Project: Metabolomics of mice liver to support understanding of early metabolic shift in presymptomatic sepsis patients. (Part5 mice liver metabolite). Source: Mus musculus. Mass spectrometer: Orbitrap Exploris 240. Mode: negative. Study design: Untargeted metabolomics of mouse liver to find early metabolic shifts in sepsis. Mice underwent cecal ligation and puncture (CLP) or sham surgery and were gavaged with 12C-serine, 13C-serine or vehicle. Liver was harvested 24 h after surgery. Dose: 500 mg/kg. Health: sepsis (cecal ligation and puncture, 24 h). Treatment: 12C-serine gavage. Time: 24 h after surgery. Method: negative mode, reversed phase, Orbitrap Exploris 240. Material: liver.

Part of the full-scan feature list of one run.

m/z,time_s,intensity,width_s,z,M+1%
189.940,828,3.1e4,5,-,-
220.945,828,2.9e4,5,-,-
604.792,829,5.0e4,54,-,-
290.890,829,3.9e4,34,-,-
561.865,829,3.7e4,18,-,-
133.904,829,3.6e4,109,-,-
355.850,829,3.6e4,6,-,-
497.814,829,3.2e4,7,-,-
319.890,829,2.9e4,5,-,-
565.837,830,3.3e4,5,-,-
130.984,830,3.0e4,9,-,-
518.832,830,4.3e4,18,-,-
591.763,830,4.2e4,5,-,-
156.895,831,4.4e4,70,-,-
228.897,831,3.5e4,7,-,-
308.864,831,3.5e4,16,-,-
624.708,831,3.3e4,14,-,-
483.792,832,4.2e4,9,-,-
678.796,832,3.3e4,12,-,-
669.750,832,3.1e4,15,-,-
335.881,832,2.9e4,7,-,-
181.907,833,3.8e4,8,-,-
246.908,833,3.7e4,22,-,-
294.880,833,3.4e4,26,-,-
114.949,834,3.3e4,11,-,-
517.779,834,3.2e4,10,-,-
324.908,834,3.1e4,9,-,-
452.923,834,4.2e4,16,-,-
260.902,834,3.6e4,17,-,-
525.773,834,3.2e4,7,-,-
477.778,834,3.0e4,4,-,-
539.826,834,2.9e4,5,-,-
278.890,835,4.7e4,62,-,-
172.894,835,3.9e4,13,-,-
450.842,835,3.6e4,12,-,-
394.818,835,3.2e4,18,-,-
466.795,835,3.2e4,5,-,-
128.871,835,3.0e4,10,-,-
102.934,836,8.2e4,16,-,-
288.936,836,4.1e4,53,-,-
178.961,836,3.0e4,4,-,-
149.004,836,4.1e4,48,-,-
159.887,836,3.8e4,26,-,-
191.946,836,3.5e4,10,-,-
100.953,836,3.0e4,9,-,-
101.981,837,3.4e4,14,-,-
344.864,837,3.0e4,5,-,-
214.880,838,3.2e4,14,-,-
610.810,838,4.5e4,20,-,-
330.827,838,2.9e4,5,-,-
123.911,838,2.8e4,14,-,-
182.902,839,4.2e4,131,-,-
793.691,839,4.1e4,17,-,-
224.909,839,3.5e4,18,-,-
250.884,839,3.5e4,16,-,-
319.890,840,3.6e4,7,-,-
579.813,840,3.5e4,11,-,-
292.883,840,3.4e4,6,-,-
204.974,840,3.4e4,20,-,-
474.781,841,3.8e4,24,-,-
367.877,841,3.4e4,3,-,-
488.778,841,3.3e4,9,-,-
191.932,842,5.0e4,72,-,-
181.907,842,3.6e4,5,-,-
199.894,842,3.4e4,5,-,-
553.876,842,3.4e4,38,-,-
388.890,842,3.2e4,10,-,-
136.872,842,3.5e4,4,-,-
464.803,842,3.3e4,26,-,-
218.952,843,3.9e4,23,-,-
594.838,843,3.6e4,13,-,-
398.887,843,3.4e4,15,-,-
385.163,843,3.4e4,8,-,-
624.755,844,4.5e4,43,-,-
407.879,844,4.4e4,28,-,-
384.874,844,4.1e4,22,-,-
333.864,844,3.5e4,12,-,-
667.704,844,3.3e4,23,-,-
348.839,844,3.2e4,5,-,-
306.859,844,3.4e4,3,-,-
204.018,845,4.4e4,31,-,-
346.864,845,4.2e4,30,-,-
193.840,846,4.1e4,90,-,-
189.940,846,3.4e4,15,-,-
145.941,846,1.6e5,6,-,-
406.862,846,1.4e5,3,-,-
561.865,846,1.2e5,5,-,-
121.905,846,1.2e5,3,-,-
104.929,846,1.2e5,3,-,-
280.869,846,1.1e5,3,-,-
231.870,846,1.1e5,3,-,-
496.790,846,8.3e4,3,-,-
165.894,846,7.7e4,4,-,-
175.962,846,7.5e4,9,-,-
673.742,846,7.0e4,5,-,-
482.811,846,7.0e4,6,-,-
342.825,846,7.0e4,4,-,-
678.795,846,6.8e4,13,-,-
174.951,846,6.3e4,5,-,-
550.799,846,6.3e4,17,-,-
369.878,846,6.2e4,7,-,-
178.961,846,6.0e4,9,-,-
414.851,846,5.2e4,6,-,-
171.947,846,4.2e4,16,-,-
340.203,846,4.2e4,38,-,-
397.139,846,4.1e4,5,-,-
497.813,846,4.0e4,5,-,-
187.936,846,3.9e4,10,-,-
141.936,846,3.7e4,20,-,-
321.872,846,3.4e4,14,-,-
284.878,846,3.3e4,3,-,-
306.924,846,3.1e4,9,-,-
654.723,846,3.1e4,7,-,-
349.867,847,5.9e4,15,-,-
451.808,847,5.1e4,49,-,-
611.717,847,4.4e4,69,-,-
325.907,847,3.8e4,16,-,-
657.717,847,3.8e4,20,-,-
327.906,847,3.6e4,11,-,-
228.897,847,3.0e4,6,-,-
754.740,848,4.9e4,64,-,-
191.843,848,4.1e4,33,-,-
778.711,848,4.0e4,38,-,-
248.922,848,3.4e4,16,-,-
195.855,848,3.1e4,7,-,-
256.921,848,2.9e4,6,-,-
748.723,848,3.6e4,6,-,-
320.834,848,3.5e4,21,-,-
426.829,848,3.4e4,9,-,-
541.824,848,3.2e4,12,-,-
728.811,848,2.9e4,7,-,-
176.949,849,4.5e4,13,-,-
136.906,849,3.5e4,106,-,-
261.881,849,2.9e4,7,-,-
556.720,850,3.9e4,14,-,-
224.909,850,3.7e4,16,-,-
610.810,851,4.1e4,6,-,-
149.004,851,3.5e4,12,-,-
343.894,851,3.3e4,5,-,-
538.826,851,3.0e4,10,-,-
318.798,851,4.0e4,14,-,-
186.934,851,3.6e4,13,-,-
306.908,851,3.2e4,7,-,-
219.951,852,1.2e5,12,-,-
489.826,852,4.3e4,14,-,-
591.762,852,3.6e4,7,-,-
218.868,852,3.2e4,12,-,-
355.850,852,2.9e4,7,-,-
199.887,853,4.2e4,8,-,-
624.707,853,3.6e4,7,-,-
319.890,853,3.4e4,7,-,-
100.953,853,2.9e4,8,-,-
462.879,853,6.5e4,17,-,-
216.870,853,4.4e4,63,-,-
594.838,853,3.4e4,18,-,-
256.867,853,3.2e4,34,-,-
271.874,854,4.3e4,42,-,-
187.873,854,3.5e4,5,-,-
669.750,854,3.2e4,13,-,-
223.902,855,1.5e5,51,-,-
126.874,855,4.8e4,51,-,-
452.923,855,3.7e4,10,-,-
176.949,855,3.6e4,3,-,-
414.851,855,3.0e4,3,-,-
672.781,855,3.5e4,9,-,-
256.921,855,3.5e4,7,-,-
244.884,855,3.1e4,7,-,-
292.883,855,3.1e4,9,-,-
527.808,855,3.1e4,3,-,-
325.907,856,3.7e4,11,-,-
235.827,856,3.6e4,7,-,-
143.914,856,3.5e4,5,-,-
131.935,856,3.1e4,7,-,-
257.920,857,3.6e4,22,-,-
204.974,857,3.6e4,10,-,-
236.920,857,3.0e4,12,-,-
172.894,857,4.8e4,10,-,-
155.897,857,4.2e4,16,-,-
156.895,857,4.0e4,22,-,-
238.858,857,3.7e4,19,-,-
236.879,857,2.9e4,8,-,-
101.981,858,3.8e4,32,-,-
493.819,858,2.8e4,4,-,-
136.872,859,4.4e4,12,-,-
308.863,859,4.1e4,5,-,-
134.875,859,3.5e4,7,-,-
181.907,859,3.2e4,12,-,-
348.839,861,4.3e4,5,-,-
293.179,861,4.0e4,5,-,-
468.816,861,3.9e4,20,-,-
483.792,861,3.1e4,7,-,-
619.767,861,4.5e4,40,-,-
302.874,861,4.0e4,97,-,-
324.908,861,3.2e4,8,-,-
117.000,861,2.9e4,11,-,-
147.935,862,3.8e4,22,-,-
502.157,862,3.3e4,6,-,-
186.888,862,3.2e4,7,-,-
187.098,862,3.0e4,16,-,-
176.949,863,3.8e4,18,-,-
204.974,863,3.4e4,5,-,-
115.957,863,3.2e4,5,-,-
500.784,863,1.3e5,3,-,-
219.951,863,1.2e5,5,-,-
487.170,863,9.8e4,10,-,-
212.921,863,8.4e4,7,-,-
470.198,863,8.2e4,13,-,-
712.459,863,7.5e4,10,-,-
452.182,863,6.7e4,10,-,-
162.933,863,6.0e4,30,-,-
195.855,863,5.9e4,13,-,-
445.239,863,5.5e4,15,-,-
171.947,863,5.1e4,12,-,-
550.800,863,4.6e4,15,-,-
230.905,863,4.4e4,7,-,-
472.198,863,4.3e4,7,-,-
294.880,863,4.3e4,27,-,-
251.915,863,4.2e4,41,-,-
418.846,863,4.0e4,37,-,-
146.884,863,3.9e4,27,-,-
147.939,863,3.9e4,15,-,-
542.180,863,3.9e4,5,-,-
173.876,863,3.4e4,9,-,-
488.778,863,3.4e4,24,-,-
159.878,863,3.3e4,7,-,-
369.878,863,3.3e4,8,-,-
128.871,863,3.3e4,7,-,-
262.859,863,2.9e4,5,-,-
442.152,864,3.9e4,5,-,-
452.923,864,3.8e4,9,-,-
446.103,865,6.3e4,14,-,-
228.897,865,3.7e4,14,-,-
290.890,865,3.6e4,12,-,-
450.184,865,1.5e5,13,1,26
473.191,865,7.7e4,13,-,-
503.156,865,6.3e4,10,-,-
274.960,865,4.2e4,22,-,-
471.200,865,4.2e4,4,-,-
501.155,865,3.7e4,19,-,-
410.198,865,3.7e4,11,-,-
444.879,865,3.7e4,14,-,-
587.127,865,3.4e4,3,-,-
454.135,866,1.7e5,11,1,21
383.190,866,1.5e5,6,-,-
402.164,866,1.2e5,9,-,-
372.901,866,4.6e4,37,-,-
538.186,866,4.4e4,10,-,-
444.106,867,8.1e4,9,-,-
142.929,867,4.7e4,11,-,-
131.944,867,4.4e4,15,-,-
174.952,867,4.2e4,32,-,-
285.853,867,4.1e4,5,-,-
591.120,867,3.2e4,7,-,-
236.920,867,3.1e4,8,-,-
633.167,867,7.0e4,13,-,-
440.156,867,6.3e4,11,-,-
575.125,867,5.4e4,14,-,-
419.240,867,3.6e4,11,-,-
391.908,867,3.1e4,7,-,-
214.880,867,3.0e4,4,-,-
308.864,868,3.7e4,11,-,-
398.887,868,3.5e4,11,-,-
158.893,868,3.1e4,10,-,-
617.768,868,3.0e4,4,-,-
404.954,869,4.0e4,13,-,-
319.889,869,3.4e4,5,-,-
204.018,869,3.3e4,4,-,-
333.865,869,3.2e4,7,-,-
384.874,869,4.2e4,30,-,-
619.767,869,4.1e4,17,-,-
250.884,869,3.5e4,22,-,-
216.870,869,3.1e4,8,-,-
520.911,869,3.1e4,7,-,-
483.791,870,3.3e4,5,-,-
330.899,870,3.1e4,9,-,-
407.879,870,3.0e4,11,-,-
525.772,870,2.9e4,7,-,-
519.778,871,4.3e4,40,-,-
238.858,871,3.1e4,6,-,-
264.889,871,3.6e4,18,-,-
522.777,871,3.4e4,6,-,-
261.881,871,3.3e4,13,-,-
591.763,871,3.2e4,9,-,-
304.915,872,4.3e4,14,-,-
327.906,872,3.3e4,7,-,-
159.878,872,3.2e4,7,-,-
136.892,872,2.9e4,9,-,-
324.846,873,3.7e4,14,-,-
290.890,873,3.4e4,14,-,-
292.883,873,3.3e4,5,-,-
426.829,873,3.0e4,3,-,-
672.780,873,3.9e4,19,-,-
181.907,873,3.4e4,15,-,-
349.903,874,4.0e4,36,-,-
669.749,874,3.6e4,14,-,-
172.830,875,4.5e4,20,-,-
155.897,875,3.3e4,12,-,-
318.798,875,3.7e4,10,-,-
306.859,875,3.1e4,4,-,-
455.787,875,2.9e4,4,-,-
199.887,876,4.0e4,16,-,-
195.855,876,3.3e4,5,-,-
218.869,876,3.2e4,9,-,-
86.947,877,4.2e4,10,-,-
186.934,877,4.1e4,17,-,-
165.894,877,4.0e4,13,-,-
166.994,877,3.9e4,5,-,-
414.851,877,3.5e4,12,-,-
325.907,877,3.8e4,10,-,-
141.936,877,3.8e4,17,-,-
579.813,877,3.2e4,14,-,-
204.974,878,3.4e4,10,-,-
292.883,878,3.2e4,3,-,-
527.807,878,1.2e5,4,-,-
469.782,878,9.6e4,4,-,-
597.790,878,7.5e4,3,-,-
517.779,878,5.8e4,30,-,-
262.858,878,5.3e4,12,-,-
710.723,878,4.9e4,7,-,-
433.871,878,4.0e4,9,-,-
209.919,878,3.9e4,5,-,-
466.796,878,3.9e4,11,-,-
203.074,878,3.5e4,7,-,-
157.863,878,3.5e4,11,-,-
135.895,878,3.4e4,4,-,-
585.820,878,3.3e4,4,-,-
344.864,878,2.9e4,8,-,-
102.934,879,8.4e4,30,-,-
123.911,879,2.9e4,6,-,-
468.816,880,3.6e4,13,-,-
417.849,880,3.6e4,20,-,-
403.850,880,3.3e4,9,-,-
238.858,880,3.1e4,5,-,-
128.871,880,3.1e4,7,-,-
367.877,881,3.7e4,25,-,-
276.896,882,4.0e4,23,-,-
384.874,882,3.8e4,17,-,-
126.905,882,3.4e4,7,-,-
172.830,882,2.8e4,6,-,-
224.908,882,3.5e4,18,-,-
793.692,882,3.4e4,10,-,-
591.763,882,3.1e4,7,-,-
191.932,883,5.3e4,12,-,-
199.851,883,3.5e4,10,-,-
556.720,884,4.2e4,19,-,-
147.942,884,3.6e4,5,-,-
131.944,884,3.1e4,5,-,-
500.785,884,1.5e5,5,-,-
350.858,884,1.2e5,5,-,-
280.869,884,4.6e4,6,-,-
216.870,884,4.5e4,18,-,-
530.845,884,3.3e4,5,-,-
482.811,884,3.2e4,6,-,-
158.893,884,3.2e4,6,-,-
187.936,884,2.9e4,8,-,-
519.778,885,3.2e4,3,-,-
538.802,885,3.1e4,6,-,-
220.945,885,3.1e4,4,-,-
208.977,885,3.1e4,7,-,-
192.890,885,3.1e4,21,-,-
202.929,886,3.6e4,12,-,-
232.840,886,3.3e4,9,-,-
319.890,886,3.2e4,9,-,-
673.705,886,3.0e4,5,-,-
468.816,886,3.0e4,5,-,-
191.937,886,2.9e4,9,-,-
615.712,886,2.8e4,6,-,-
524.775,886,4.8e4,30,-,-
244.884,886,3.9e4,19,-,-
147.935,886,3.2e4,7,-,-
464.802,887,4.2e4,8,-,-
550.800,887,3.5e4,5,-,-
541.823,887,3.5e4,13,-,-
340.203,887,2.9e4,17,-,-
191.946,888,3.0e4,14,-,-
495.791,888,3.0e4,6,-,-
187.097,888,3.0e4,9,-,-
325.906,888,2.9e4,5,-,-
290.890,889,3.8e4,10,-,-
657.717,889,3.2e4,3,-,-
369.877,889,3.1e4,9,-,-
143.914,889,2.9e4,7,-,-
426.829,890,3.3e4,14,-,-
544.820,890,3.2e4,6,-,-
591.762,890,3.0e4,6,-,-
482.811,890,3.0e4,5,-,-
259.872,891,4.2e4,12,-,-
86.947,891,3.7e4,15,-,-
102.942,891,3.1e4,6,-,-
462.878,892,5.8e4,3,-,-
474.781,892,4.3e4,7,-,-
199.887,892,3.3e4,7,-,-
155.897,893,3.6e4,7,-,-
404.955,894,3.5e4,9,-,-
641.776,894,2.9e4,3,-,-
136.892,894,2.9e4,5,-,-
588.818,894,2.8e4,6,-,-
355.849,894,3.1e4,5,-,-
230.905,897,3.2e4,5,-,-
